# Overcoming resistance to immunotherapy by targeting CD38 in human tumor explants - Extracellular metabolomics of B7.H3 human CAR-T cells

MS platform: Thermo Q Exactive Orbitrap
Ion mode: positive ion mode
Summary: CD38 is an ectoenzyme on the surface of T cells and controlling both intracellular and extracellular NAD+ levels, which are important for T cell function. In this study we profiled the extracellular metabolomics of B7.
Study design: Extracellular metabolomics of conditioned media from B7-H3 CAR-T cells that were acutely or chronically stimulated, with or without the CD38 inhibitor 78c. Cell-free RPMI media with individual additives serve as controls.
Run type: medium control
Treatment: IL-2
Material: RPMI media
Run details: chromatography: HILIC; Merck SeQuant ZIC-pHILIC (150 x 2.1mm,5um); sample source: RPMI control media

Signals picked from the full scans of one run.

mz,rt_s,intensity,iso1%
284.876,1092,6.5e5,-
472.787,1092,6.1e5,-
430.795,1092,4.4e5,-
574.806,1092,4.1e5,-
550.736,1092,3.5e5,-
612.761,1092,3.5e5,-
428.821,1092,3.2e5,-
446.769,1092,2.8e5,-
634.743,1092,2.8e5,-
590.779,1092,2.5e5,-
572.743,1092,2.4e5,-
368.820,1092,2.3e5,-
510.743,1093,7.2e5,-
488.761,1093,3.8e5,-
528.780,1093,2.3e5,-
216.868,1095,2.2e6,-
366.822,1095,1.0e6,-
444.771,1095,8.2e5,-
382.796,1095,5.7e5,-
218.866,1095,5.0e5,-
340.804,1095,4.3e5,-
420.752,1095,4.0e5,-
344.840,1095,3.7e5,-
526.717,1095,3.6e5,-
466.779,1095,3.5e5,-
260.858,1095,3.3e5,-
406.776,1095,3.3e5,-
460.745,1095,3.1e5,-
444.796,1095,2.7e5,-
512.741,1095,2.5e5,-
338.806,1096,1.6e6,-
96.928,1096,1.0e6,-
164.898,1096,3.2e5,-
298.814,1097,2.0e6,-
300.812,1098,5.6e5,-
243.981,1099,3.1e5,-
250.051,1100,2.8e6,8
354.780,1100,3.4e5,-
210.089,1105,5.3e5,-
125.071,1109,4.9e5,-
360.671,1109,3.0e5,-
171.149,1109,2.8e5,-
277.095,1109,2.6e5,14
144.982,1110,2.8e5,-
360.170,1113,1.1e6,7
147.077,1117,1.4e6,-
162.076,1117,1.3e6,-
130.050,1117,9.3e5,-
132.077,1117,5.9e5,-
104.107,1117,3.2e5,-
173.092,1117,3.2e5,-
180.087,1117,2.5e5,-
356.856,1122,5.5e5,-
74.097,1122,5.5e5,-
396.849,1122,3.6e5,-
380.875,1128,2.9e5,-
168.946,1135,6.2e5,-
155.107,1135,3.1e5,-
194.115,1135,2.9e5,-
234.918,1136,1.4e6,3
274.910,1136,1.2e6,-
340.882,1136,5.6e5,-
158.093,1136,3.3e5,-
263.146,1139,1.9e6,-
124.087,1139,5.8e5,-
98.071,1139,3.2e5,-
291.127,1142,3.9e5,11
290.124,1153,2.8e6,-
272.113,1153,5.2e5,16
343.145,1154,2.4e6,29
392.288,1154,2.6e5,-
372.175,1156,2.6e5,-
168.139,1160,4.7e5,-
158.154,1162,4.8e5,12
202.180,1162,4.5e5,-
128.107,1162,3.7e5,-
241.155,1162,2.9e5,-
149.071,1162,2.3e5,-
171.113,1163,2.8e6,-
176.092,1163,7.1e5,-
109.101,1163,3.8e5,12
146.154,1163,2.5e5,-
228.196,1164,4.4e5,-
172.133,1166,2.3e6,-
187.225,1166,5.7e5,-
130.098,1168,2.6e5,-
130.159,1169,2.0e6,9
202.217,1169,7.3e5,-
144.066,1169,6.6e5,-
123.055,1170,2.5e5,-
600.285,1171,8.1e5,-
222.109,1174,1.6e6,7
214.091,1174,6.9e5,-
149.024,1174,6.8e5,-
173.137,1174,2.4e5,-
152.047,1175,6.2e5,-
187.144,1176,2.5e5,-
104.071,1178,1.1e6,6
300.645,1184,2.4e6,21
239.139,1184,1.6e6,-
114.092,1184,1.5e6,-
156.077,1184,1.2e6,-
123.040,1184,1.1e6,10
164.067,1184,5.7e5,-
119.040,1184,5.3e5,-
296.926,1184,4.4e5,-
337.172,1184,3.3e5,-
136.076,1184,2.8e5,-
200.201,1184,2.8e5,-
98.071,1184,2.8e5,-
170.118,1184,2.5e5,-
172.116,1184,2.4e5,-
141.051,1184,2.4e5,-
83.060,1189,1.9e6,4
88.076,1194,1.1e6,-
74.060,1194,2.6e5,-
86.060,1194,2.5e5,-
194.118,1199,3.3e5,-
